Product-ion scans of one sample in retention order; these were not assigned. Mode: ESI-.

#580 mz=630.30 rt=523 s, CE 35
VS (above 70% of base peak):
361.22; 433.30; 541.52; 549.45
S (30-70%):
329.99; 451.12; 491.14; 510.09; 571.29; 583.20; 584.87; 586.03; 601.29; 613.12

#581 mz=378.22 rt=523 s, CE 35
VS (above 70% of base peak):
288.24
S (30-70%):
318.18; 360.36
M (10-30%):
269.98; 332.02; 348.11
W (below 10%):
216.40; 282.36; 300.20; 306.02; 330.25; 333.80

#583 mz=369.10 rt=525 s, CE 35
VS (above 70% of base peak):
324.05

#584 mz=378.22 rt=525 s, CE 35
VS (above 70% of base peak):
288.18; 318.07
M (10-30%):
216.09; 270.27; 300.17; 360.11
W (below 10%):
258.10; 342.33; 348.06

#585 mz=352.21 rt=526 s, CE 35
VS (above 70% of base peak):
306.13
M (10-30%):
216.23; 228.17; 246.12; 262.97; 288.16; 305.45
W (below 10%):
264.94; 292.22; 307.07; 308.10; 309.01

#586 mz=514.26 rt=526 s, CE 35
VS (above 70% of base peak):
468.89; 470.42; 483.81
S (30-70%):
434.76
M (10-30%):
271.98; 424.91; 446.10

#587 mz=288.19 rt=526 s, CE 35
VS (above 70% of base peak):
270.16
S (30-70%):
258.17
M (10-30%):
216.17; 228.19
W (below 10%):
198.09; 240.29; 252.17; 271.06

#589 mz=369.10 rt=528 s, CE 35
VS (above 70% of base peak):
324.18
M (10-30%):
323.48

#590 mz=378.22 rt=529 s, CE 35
VS (above 70% of base peak):
288.23
S (30-70%):
318.13
M (10-30%):
216.16; 360.36
W (below 10%):
258.16; 266.27; 269.97; 300.32; 334.62; 347.82

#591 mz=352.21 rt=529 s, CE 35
VS (above 70% of base peak):
306.07
M (10-30%):
216.33; 218.76; 228.29; 262.95
W (below 10%):
119.07; 264.87; 287.84; 306.96; 309.21

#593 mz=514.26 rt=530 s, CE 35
VS (above 70% of base peak):
291.09
S (30-70%):
274.23; 469.59; 479.21
M (10-30%):
238.05; 353.12; 480.20

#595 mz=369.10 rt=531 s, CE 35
VS (above 70% of base peak):
324.20
M (10-30%):
323.07

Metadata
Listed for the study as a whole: food metagenome, blank sample
Instrument: LTQ-FT (Thermo Fisher Scientific)
Run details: food: Honey; organism: food metagenome
Title: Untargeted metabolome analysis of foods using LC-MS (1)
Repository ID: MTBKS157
